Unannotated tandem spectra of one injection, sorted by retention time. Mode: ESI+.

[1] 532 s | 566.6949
106.108   30
137.064   27
158.963   97
181.051   37
184.894   28
226.951   78
237.262   30
282.277   30
284.303   34
325.166   30
372.162   31
519.184   31
563.380   100
564.364   37

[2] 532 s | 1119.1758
109.960   6
116.053   14
172.114   23
199.069   6
226.956   6
268.024   10
286.035   18
366.864   6
395.154   13
471.030   8
471.104   100
472.107   15
473.103   71
474.111   23

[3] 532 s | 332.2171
119.092   42
132.906   11
218.104   53
239.250   42
240.267   100
286.142   19
318.199   37
330.246   39
332.218   30

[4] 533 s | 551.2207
107.966   50
118.069   61
129.989   43
135.004   100
184.881   42
286.318   50
298.345   76
299.344   61
369.200   41
372.163   41
446.289   55
485.234   41
507.282   42
548.348   42

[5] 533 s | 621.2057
129.986   71
216.915   75
283.256   65
310.331   62
311.222   69
358.363   63
369.052   62
421.157   62
478.493   66
480.232   62
570.947   100
584.759   66
619.416   65
619.484   71

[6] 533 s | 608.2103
158.965   99
222.126   56
270.996   65
281.045   54
283.266   91
334.059   56
335.060   51
499.436   53
519.312   51
566.282   63
589.059   60
605.341   64
605.423   100
606.438   75

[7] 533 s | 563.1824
143.018   33
158.965   85
226.951   41
263.077   49
270.250   34
279.272   35
281.289   34
282.286   41
283.208   35
360.786   41
430.290   39
546.881   45
560.524   35
561.406   100

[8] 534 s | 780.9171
127.035   46
129.983   50
147.112   45
155.010   45
205.132   46
206.074   45
222.194   51
227.197   48
268.992   44
344.149   45
361.278   50
777.955   50
778.563   62
779.021   100

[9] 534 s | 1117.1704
116.053   19
128.141   8
172.116   54
173.115   12
226.950   18
265.957   8
286.033   12
288.043   8
351.420   10
471.105   100
472.106   35
473.099   82
474.109   24
617.845   9

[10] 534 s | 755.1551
335.065   4
387.210   3
473.156   4
489.179   4
655.320   6
694.356   8
695.348   23
696.350   11
697.353   3
709.381   3
710.383   33
711.380   100
712.383   63
713.385   20

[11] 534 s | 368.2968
170.102   48
184.889   54
198.115   35
231.065   23
324.338   100
341.168   44
348.170   32
351.177   15
357.321   46
366.136   58
366.407   19

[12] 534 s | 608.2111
129.986   80
200.958   60
226.951   75
256.234   61
283.260   59
333.070   56
335.076   71
401.979   60
471.337   55
505.114   56
548.619   55
605.402   99
605.433   100
606.422   71

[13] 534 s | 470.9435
116.053   100
117.048   28
128.953   27
164.013   23
172.020   32
172.114   80
173.118   24
237.027   27
262.838   24
284.015   29
286.035   31
380.370   32
469.273   22
469.323   34

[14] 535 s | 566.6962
158.966   100
159.935   31
184.881   31
197.978   34
208.889   35
226.952   65
369.194   32
499.294   38
563.376   94
563.846   45
564.309   35
564.378   67
564.540   40
564.607   37

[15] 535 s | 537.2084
129.052   71
137.052   73
158.968   81
178.076   70
185.078   86
209.065   75
311.282   68
361.221   71
370.207   67
425.206   81
460.908   68
466.174   70
534.373   67
535.462   100

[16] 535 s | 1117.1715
116.053   12
172.118   30
173.120   9
226.955   10
286.031   8
306.912   5
466.879   5
469.933   7
471.103   100
472.015   5
472.106   22
473.102   70
474.105   18
494.228   6

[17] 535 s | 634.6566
121.065   31
158.963   100
159.970   24
197.091   37
224.941   31
226.098   23
226.950   91
228.992   23
242.962   23
283.260   27
292.851   26
311.301   33
410.310   23
565.406   24

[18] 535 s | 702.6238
122.096   52
158.964   36
217.118   19
226.950   100
265.128   20
289.088   24
297.920   21
371.150   21
519.362   23
521.382   19
605.437   19
667.931   20
669.444   23
699.466   24

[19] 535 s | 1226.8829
158.963   49
223.064   41
226.954   100
234.911   45
242.916   42
357.053   46
360.015   36
373.089   38
410.003   43
430.915   60
468.076   55
760.819   39
1156.295   43
1225.319   92

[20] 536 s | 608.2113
135.003   86
237.079   47
265.963   53
283.271   100
284.260   59
287.258   53
315.054   61
335.041   59
335.073   65
344.363   48
473.335   47
576.389   83
595.896   49
605.339   57

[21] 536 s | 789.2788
226.953   91
233.084   48
243.939   63
251.095   74
261.080   86
279.086   100
280.094   63
505.279   76
617.400   54
677.427   49
709.382   60
710.380   57
711.385   55
786.570   51

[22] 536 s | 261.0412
98.000   47
152.058   100
207.127   84
218.146   81
231.108   47
234.101   88
247.131   72
248.127   91

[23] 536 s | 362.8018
121.965   18
152.058   41
157.061   42
158.963   100
224.109   33
226.948   38
241.268   29
277.148   42
333.147   29
340.996   32
349.185   19

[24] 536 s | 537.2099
122.101   64
129.988   100
185.894   63
198.954   60
240.249   66
282.277   59
341.165   51
396.892   64
426.837   69
432.274   71
459.244   73
534.350   60
534.654   70
535.337   73

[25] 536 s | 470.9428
100.123   24
116.057   42
129.987   27
132.105   23
172.115   100
173.113   25
190.069   28
204.087   27
213.165   22
217.109   30
280.868   23
285.019   21
343.356   23
469.321   36

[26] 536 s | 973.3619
158.968   48
226.950   100
261.114   65
265.963   52
287.090   49
320.863   48
333.093   48
351.110   73
430.915   45
498.903   44
970.648   83
970.710   48
971.649   57
971.669   56

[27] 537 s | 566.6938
107.966   29
158.962   92
173.089   25
183.102   25
226.912   32
226.950   45
364.805   31
371.201   25
429.077   25
501.146   28
563.241   34
563.375   64
564.362   100
564.395   50

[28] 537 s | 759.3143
158.965   55
173.078   45
175.123   70
216.923   40
221.098   34
226.948   41
405.191   37
518.306   35
535.314   100
647.446   84
648.448   59
714.384   71
756.516   41
757.471   58

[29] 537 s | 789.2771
158.966   81
226.953   55
233.080   75
235.088   45
251.090   55
261.078   100
279.085   65
297.101   71
362.933   51
505.279   49
709.386   58
710.378   62
786.041   44
786.542   88

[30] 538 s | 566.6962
138.946   37
158.965   75
184.889   42
219.105   32
225.948   33
226.950   100
227.993   30
313.178   31
362.922   32
369.247   35
372.171   35
559.346   33
563.372   65
563.884   42

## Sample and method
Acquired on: maXis
Study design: A library of natural product phytochemical standards was analysed by LC-MS/MS to build spectral library entries. Each well holds a pooled mixture of compounds from one library plate row, with no biological comparison.
Material: ELEGANTISSINE
Extract: methanol
Run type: standard
Method: Bruker maXis qTOF, C18, positive ESI, data-dependent MS/MS
Data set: Pretwick Phytochemical Library (NIH)
